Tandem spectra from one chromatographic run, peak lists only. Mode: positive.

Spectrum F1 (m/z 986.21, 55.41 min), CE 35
strong (>30%): 933.8213 964.4150 965.9805 936.1350 967.5448 897.4407 955.3998 971.9236 969.4573 938.0382 911.2085 970.2784 668.8210 862.5232 755.2090
medium (5-30%): 865.4244 518.5947 938.9666

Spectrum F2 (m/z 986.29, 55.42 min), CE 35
strong (>30%): 942.3735 968.0728 965.3936 741.2142 966.0481 863.8910 826.2756 900.2979 952.0237 742.5579
medium (5-30%): 724.8295 827.5146 923.6404 792.9275 943.5708 936.7732 682.3405 607.6851

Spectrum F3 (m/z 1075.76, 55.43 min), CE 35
strong (>30%): 826.1021 786.0095 864.6528 972.4158 960.2611
medium (5-30%): 838.1788 995.1534 787.6162 921.1046 952.8585 1055.1853

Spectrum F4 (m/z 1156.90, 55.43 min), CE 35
strong (>30%): 1086.3916 1090.0176 1113.5602
medium (5-30%): 1020.5872 692.5274 1140.2034 1105.3641 1057.8826 1096.9669 757.0229 898.9467

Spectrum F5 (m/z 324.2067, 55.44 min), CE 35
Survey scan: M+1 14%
strong (>30%): 268.2521
weak (<5%): 212.1106

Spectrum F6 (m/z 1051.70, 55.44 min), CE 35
strong (>30%): 1030.7010 730.4750

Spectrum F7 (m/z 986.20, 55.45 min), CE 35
strong (>30%): 969.4749 956.3442 950.0457 965.4993 942.4863
medium (5-30%): 966.2117 963.9187 954.3585 970.3367 792.3506 724.9128 726.2958 913.7776 890.5955 639.4822 743.4360 441.2789 926.0339

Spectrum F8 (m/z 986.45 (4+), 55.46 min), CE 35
strong (>30%): 1958.6207 1986.7858 1992.7892 1996.5626 1913.9640 1945.8356 1975.3912 1932.6995
medium (5-30%): 969.7812 1006.7902 1970.5929 1995.6818 1971.9620 1978.5648 1241.0944 1053.0319 1907.5233 1203.1663

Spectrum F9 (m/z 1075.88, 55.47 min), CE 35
strong (>30%): 888.1927 892.0082

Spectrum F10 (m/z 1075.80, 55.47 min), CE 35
strong (>30%): 306.7588 734.6478 904.4786 441.3878
medium (5-30%): 305.2566 903.0155 812.1592 371.9641

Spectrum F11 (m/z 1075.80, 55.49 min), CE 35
strong (>30%): 752.0862 988.2471 489.1432
medium (5-30%): 307.5630

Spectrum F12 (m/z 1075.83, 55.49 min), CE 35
strong (>30%): 1059.9592 861.8002 968.6238 1054.8304
medium (5-30%): 1058.3475 1061.0203 748.5138 1053.3994 614.6682 875.6107
weak (<5%): 1036.1531 742.5104 1034.4485

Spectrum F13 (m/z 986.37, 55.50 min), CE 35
strong (>30%): 917.6344 969.6735 966.4860 725.3086 959.8596 867.7252 941.4757 881.8237 849.1748 608.7539 754.0524 519.4538 731.6761 742.5370 632.9321
medium (5-30%): 940.7577 441.3975 765.5170

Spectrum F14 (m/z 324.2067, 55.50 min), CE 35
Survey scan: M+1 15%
strong (>30%): 268.1716
weak (<5%): 212.1585 306.2413

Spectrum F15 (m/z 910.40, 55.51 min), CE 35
strong (>30%): 880.8604 863.2248 589.8956 809.0643 897.7814 882.9161
medium (5-30%): 885.3528 784.8931 786.5731 825.5396 847.5878 561.3729 863.8860 908.6147 826.2450 881.6192 754.4508 892.1047

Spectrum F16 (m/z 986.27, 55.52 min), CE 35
strong (>30%): 965.4603 969.8162 947.8960 968.9204 925.1675
medium (5-30%): 970.7937 615.7274 942.5306 754.7234 547.9373 921.5309 948.7749 931.5778 946.2638
weak (<5%): 945.4082 963.1942 966.7843 743.7333

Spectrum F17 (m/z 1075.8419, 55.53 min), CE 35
strong (>30%): 1012.4935 576.4789 961.7343 654.1664 864.8060
medium (5-30%): 825.6421 786.3749

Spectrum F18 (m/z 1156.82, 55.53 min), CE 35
strong (>30%): 1131.0685 807.1111 824.7439 1073.0513
medium (5-30%): 762.5724 1120.7788 512.3909 700.8719 1110.8730

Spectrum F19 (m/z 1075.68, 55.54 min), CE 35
strong (>30%): 512.2772 923.8362

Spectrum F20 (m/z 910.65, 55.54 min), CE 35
strong (>30%): 890.0745 891.4089 870.4511 876.8168 803.4354 828.2728 785.6063 826.4554 882.5710 562.3605 875.6518 854.6913
medium (5-30%): 898.6968 796.5286 868.4321 563.2450 433.3622 653.7456

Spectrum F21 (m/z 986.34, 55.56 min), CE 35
strong (>30%): 941.2937 969.8629 966.8599 954.6135
medium (5-30%): 965.7721 882.2729 793.0013 742.6636 971.0518 913.7415 964.0101 942.0997 948.6448 825.5731 725.6699 946.7993 856.4093 899.6206

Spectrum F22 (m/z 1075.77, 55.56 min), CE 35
strong (>30%): 1034.8961 742.9921 1009.6260 1016.6143 647.3522 889.1425
medium (5-30%): 663.6685 900.1267 677.3444 519.9692 1039.1003 997.3600 1055.7570 830.2102 800.8157

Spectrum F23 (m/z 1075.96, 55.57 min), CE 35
strong (>30%): 835.8168 898.5029 1009.2589 545.8484

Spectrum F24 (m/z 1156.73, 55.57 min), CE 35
strong (>30%): 1067.6438 743.6779 1133.2876 908.7789
medium (5-30%): 412.2513 644.7279

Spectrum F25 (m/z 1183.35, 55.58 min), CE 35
strong (>30%): 742.0158 720.0525 773.0221 459.2711 535.0074

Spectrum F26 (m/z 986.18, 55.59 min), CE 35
strong (>30%): 969.3873
medium (5-30%): 883.1028 754.8026 742.6452 864.5828 731.4952 787.4973 410.3788
weak (<5%): 970.1892 762.4373

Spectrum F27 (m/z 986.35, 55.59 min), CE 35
strong (>30%): 965.4677
medium (5-30%): 915.8455 916.7295 917.8473 969.5499 961.5746 847.1520 863.5422 787.3503 929.3998 870.0953 958.6116 908.3678 881.6034 648.2138 868.1777 826.2693 900.5096

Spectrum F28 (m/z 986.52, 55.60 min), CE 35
strong (>30%): 969.0800 942.4064 742.9616 870.6630 965.1658 914.9827 844.1401
medium (5-30%): 904.0991 826.2786 975.1396 959.9067 965.9828 869.4584 970.1132 864.7819 929.1960 793.0432 883.5637

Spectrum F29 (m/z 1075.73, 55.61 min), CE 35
strong (>30%): 863.2638 937.2273 725.4081 731.0338 831.8315 974.6755 1060.5247 734.1521
medium (5-30%): 1019.3938 781.5757 1057.9766

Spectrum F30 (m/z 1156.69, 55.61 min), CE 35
strong (>30%): 1051.9021 1067.5891 1095.7863
medium (5-30%): 691.2542 555.8788 1069.8619 881.5846

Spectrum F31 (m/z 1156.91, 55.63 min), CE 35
strong (>30%): 1122.6982 1090.3539 1095.7338 1074.7965 611.0216 1133.5853 809.6163
medium (5-30%): 440.6933 984.0996 416.1283 997.4790 955.4971 921.5752 524.3129 973.7292 463.0995 929.4575 943.6976

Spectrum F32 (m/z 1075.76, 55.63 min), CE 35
strong (>30%): 782.7960 1034.2697 730.3788
medium (5-30%): 960.3755 837.9441 753.3425 979.3906 423.4211 1020.5609 898.1838

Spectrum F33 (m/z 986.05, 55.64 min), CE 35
strong (>30%): 900.7338 969.8470 902.4736
medium (5-30%): 865.8550 965.7203 868.3361 797.8032 726.1634 564.6705 711.4031 670.1815 904.3416 906.3430 792.0194 742.4598 626.2893
weak (<5%): 966.4829 864.1802

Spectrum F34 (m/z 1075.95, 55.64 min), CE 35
strong (>30%): 1037.1689 1031.6837 897.7947 990.9498 825.4266 893.1836
medium (5-30%): 780.6094 815.7292 1038.0229 839.7181 1065.8950 894.7274 795.3521 1004.7426 995.0396 730.5121 742.2950 716.1613

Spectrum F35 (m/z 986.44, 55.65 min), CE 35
strong (>30%): 941.1931 954.5781 846.8475 965.5090 840.3645 792.3616 865.5571 805.9377 591.5809
medium (5-30%): 929.0795 626.5621 755.5987 727.6234 748.6609 754.3506 843.8230 742.5060 785.8372

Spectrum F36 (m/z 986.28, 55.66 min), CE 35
strong (>30%): 785.9694 936.4005 974.5732 900.4470 969.9468 966.2898 826.6376 742.3735 898.5576 719.2292 928.2419 847.4031 937.3497
medium (5-30%): 938.3857 880.0392 886.5189 711.4404 968.5927

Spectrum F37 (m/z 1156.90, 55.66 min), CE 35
strong (>30%): 1107.3879 1004.1304 1134.7495
medium (5-30%): 1112.2914 1097.3838 1095.9287 567.5455 453.2226 487.2202 606.9327

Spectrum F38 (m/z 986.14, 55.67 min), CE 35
strong (>30%): 941.0127 969.4021 837.7607 960.5964 949.4164 965.4119 956.2598 754.1591
medium (5-30%): 957.1187 918.2969 575.0891 967.1848 977.9673 958.2427 883.2615 899.8912 742.8157 787.0853

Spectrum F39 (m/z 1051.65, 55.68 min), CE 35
strong (>30%): 996.6212 942.0892 337.7857 757.4432 663.8595

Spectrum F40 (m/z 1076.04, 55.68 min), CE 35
strong (>30%): 1054.5864 1056.4738 863.5117 825.6088
medium (5-30%): 754.8248 990.6355 791.7676 895.5983 864.6106 731.3990 1041.4500 831.1182 898.7974 441.2293 742.5573 966.6713 1011.5520 886.7605

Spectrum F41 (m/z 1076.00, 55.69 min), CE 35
strong (>30%): 792.0080 1042.5531 1036.7604 725.5363 863.4282 625.5847 754.0231
medium (5-30%): 712.4807 737.4919 743.3107 510.7972 993.4276 1058.6731 850.7203 1039.8262 857.8337 781.7316 934.9103

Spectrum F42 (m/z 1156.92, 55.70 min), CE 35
strong (>30%): 955.2855 1093.7676 1080.9321 842.7053 859.6431 930.7375 1133.5608 1006.5494 1056.7190 1077.3528
medium (5-30%): 922.4209 494.8167 1078.2769 846.8096 441.1984

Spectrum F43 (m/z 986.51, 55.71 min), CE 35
strong (>30%): 965.7931 950.3329 884.4480 825.5459 610.5207 725.3871 942.8391 941.5171 969.4026 960.0403 742.4211
medium (5-30%): 929.6643 933.0061 916.8420 730.7802 937.0017 966.7834 932.1353

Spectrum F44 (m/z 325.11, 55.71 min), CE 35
strong (>30%): 269.1614 268.1532
medium (5-30%): 288.8712 307.0908
weak (<5%): 212.0536 267.0100 279.2925 127.0361 271.0908 289.7318 118.9146 168.9322 209.2240 192.9980 166.1617 138.9847

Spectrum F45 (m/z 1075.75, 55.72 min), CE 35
strong (>30%): 1011.9391 786.1055 794.4060

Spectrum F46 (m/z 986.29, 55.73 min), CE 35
strong (>30%): 969.5686 937.5787
medium (5-30%): 958.0269 959.3956 954.2153 882.2072 967.7888 561.1947 883.2267 965.5293 916.0538 936.5771 895.8053 791.8319 956.4769 955.8572 825.4812 865.6844

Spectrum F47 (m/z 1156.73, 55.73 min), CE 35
strong (>30%): 1134.8282

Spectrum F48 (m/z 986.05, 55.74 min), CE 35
strong (>30%): 969.2817 959.0103 965.4424 881.7734 972.0435 748.7256 919.2751 933.6677 970.4022 742.7830 898.5562 971.4021
medium (5-30%): 771.1436 626.0766 653.8583 510.9893 928.9631 929.5985

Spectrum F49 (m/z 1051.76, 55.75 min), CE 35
strong (>30%): 1031.6838 981.6470 1039.8412 629.0554 959.8627
medium (5-30%): 525.2815 1035.0051 827.4441 1006.5189 760.4778 374.2416
weak (<5%): 1005.6362

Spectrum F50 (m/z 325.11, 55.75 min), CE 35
strong (>30%): 268.1278 269.2513
medium (5-30%): 288.9360 307.2018
weak (<5%): 258.7870 225.2071 145.0317 162.9098 127.0969 185.1211 271.2730 115.0173

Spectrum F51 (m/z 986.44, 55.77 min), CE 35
strong (>30%): 942.8860 793.1050 822.4065 654.2166 916.6760 857.4352 970.3398 865.2407 730.9474 866.3351 956.9385
medium (5-30%): 619.4896 900.8872 610.4904 969.2737 963.4503 604.6048 742.6275

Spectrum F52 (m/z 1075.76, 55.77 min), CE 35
strong (>30%): 1054.9830 754.1975
medium (5-30%): 1022.5649
weak (<5%): 1048.6284

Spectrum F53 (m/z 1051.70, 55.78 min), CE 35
strong (>30%): 895.3207
medium (5-30%): 886.0228

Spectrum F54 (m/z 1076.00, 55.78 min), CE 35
strong (>30%): 1056.3453 1058.6621 1020.7678 791.8276 380.1511
medium (5-30%): 819.7933 898.3218 753.9779 743.5773
weak (<5%): 983.7205

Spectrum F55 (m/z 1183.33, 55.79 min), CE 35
strong (>30%): 1148.3054 1151.8109 861.6410 1127.8118 1159.7073 1152.8398 1023.2889 548.0040 1000.2413 719.0392 573.3762 1094.6453
medium (5-30%): 1165.6670 1036.5005 798.9225 1034.6576 806.7799 830.1077

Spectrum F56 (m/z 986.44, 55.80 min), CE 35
strong (>30%): 965.6265 956.8253 963.0253 966.6003 867.6423 868.2985 703.2048 942.4264
medium (5-30%): 826.1312 938.4852 870.3228 900.4546 918.5529 957.8672 611.0405 830.2985 856.4060 799.9392

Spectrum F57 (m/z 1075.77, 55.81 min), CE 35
strong (>30%): 1052.9729 855.6488 731.6585
medium (5-30%): 789.7683 1005.0280
weak (<5%): 936.7101

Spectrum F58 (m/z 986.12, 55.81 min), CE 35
strong (>30%): 940.0723 959.0179 725.6996 902.1624 941.4452 963.1704
medium (5-30%): 672.5149 930.7056 966.0048 788.4963 869.6881 743.4662 580.5505 935.3182 898.3934 754.9075 732.4193 528.9852

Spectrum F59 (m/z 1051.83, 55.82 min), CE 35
strong (>30%): 1035.5443 997.2905 954.5276

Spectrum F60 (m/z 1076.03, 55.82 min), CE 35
strong (>30%): 1054.6381 1049.2571 897.5732
medium (5-30%): 994.8245 1006.0431 678.4410 825.7660 668.5786 439.1965 731.0453 635.9034 1008.9235 964.8010 719.3641 900.5129 1056.2781 739.7899 898.3043

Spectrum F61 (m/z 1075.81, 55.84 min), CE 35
strong (>30%): 863.5316 1035.5259 440.8835
medium (5-30%): 668.6087 596.4579 687.6142 433.3091

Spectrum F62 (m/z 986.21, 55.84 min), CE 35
strong (>30%): 965.6891 961.4482
medium (5-30%): 825.9884 874.2086 731.5648 917.8130 935.6261 905.4895 792.0272 964.5852 919.5581 725.7458 822.1688 942.1472 900.8978 916.3625 918.7758 959.1995

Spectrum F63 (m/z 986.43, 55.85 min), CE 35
strong (>30%): 962.7849 969.4932 719.7861 867.2954 682.5925 917.7721 865.9523 967.7386 754.1217 755.0370 965.3221
medium (5-30%): 881.8979 934.9736 714.6028 822.1332 657.9704 803.3038 712.4735

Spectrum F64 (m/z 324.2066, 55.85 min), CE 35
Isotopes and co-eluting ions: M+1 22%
strong (>30%): 268.1306
weak (<5%): 212.1925 308.2984

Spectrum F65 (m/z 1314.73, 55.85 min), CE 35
strong (>30%): 1280.0890 1295.9524 1077.5338 1079.2029 1238.0270 1158.8749 1296.7998 1275.7495 1289.0116 938.7118 411.7280
medium (5-30%): 1269.1750 968.5084 1211.0325 1289.6376 439.3516 1208.9807 885.7898

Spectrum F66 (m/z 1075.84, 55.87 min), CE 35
strong (>30%): 576.4047 791.9152 910.6156 824.5789 567.3562
medium (5-30%): 742.3427 730.2900 1048.6466 793.7341 936.3802 863.4485 935.6724 822.7875

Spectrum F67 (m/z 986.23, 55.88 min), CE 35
strong (>30%): 969.6166 959.2251 853.2235
medium (5-30%): 936.8752 742.7274 900.5269 928.6816 908.0430 895.6539 648.1724 940.8147 864.2108 970.6577 547.7488 825.9250 890.7379 967.5471 961.2561

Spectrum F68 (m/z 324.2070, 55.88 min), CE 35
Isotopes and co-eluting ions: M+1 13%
strong (>30%): 268.1198
weak (<5%): 212.2133 269.0022 306.1525

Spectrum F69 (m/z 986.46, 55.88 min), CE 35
strong (>30%): 969.7751 971.1539 725.6866 942.5492 960.5537 941.1354 826.4822 870.6266 972.9823 959.8335 754.6981 821.6758 930.1328 967.0007 865.0101 965.9260 691.7583 907.6307

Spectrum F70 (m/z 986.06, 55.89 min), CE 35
strong (>30%): 969.2925 943.0394 955.9078
medium (5-30%): 882.0712 942.4266 937.6898 965.6138 972.9672 956.9160 863.7058 864.4951 725.6101 922.3369 785.9525 885.2205 971.1423 897.7084 967.5361

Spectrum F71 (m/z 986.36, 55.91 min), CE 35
strong (>30%): 969.8984 941.3779 957.1272 725.3364 868.8123 929.1528 965.8352 964.3167 739.9473 868.0183 957.7581 786.1376 931.1130 900.8307 547.9517 682.9222
medium (5-30%): 489.2974 967.1172

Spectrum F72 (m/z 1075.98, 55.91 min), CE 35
strong (>30%): 1054.6768 1060.7869 754.1242
medium (5-30%): 825.8237 845.4579 690.3053 714.5806 1048.1390 803.7498

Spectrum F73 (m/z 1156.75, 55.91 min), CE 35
strong (>30%): 845.2844 608.4358 730.4277 552.0450 1138.5081 914.4789
medium (5-30%): 1139.8065 857.7202 829.2469 697.8145 616.1101 347.9474

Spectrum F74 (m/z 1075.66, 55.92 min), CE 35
strong (>30%): 896.2076 731.1756
medium (5-30%): 1025.0143

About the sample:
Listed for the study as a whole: food metagenome, blank sample
Instrument: LTQ-FT (Thermo Fisher Scientific)
Sample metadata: food: Liquid milk; organism: food metagenome
Dataset: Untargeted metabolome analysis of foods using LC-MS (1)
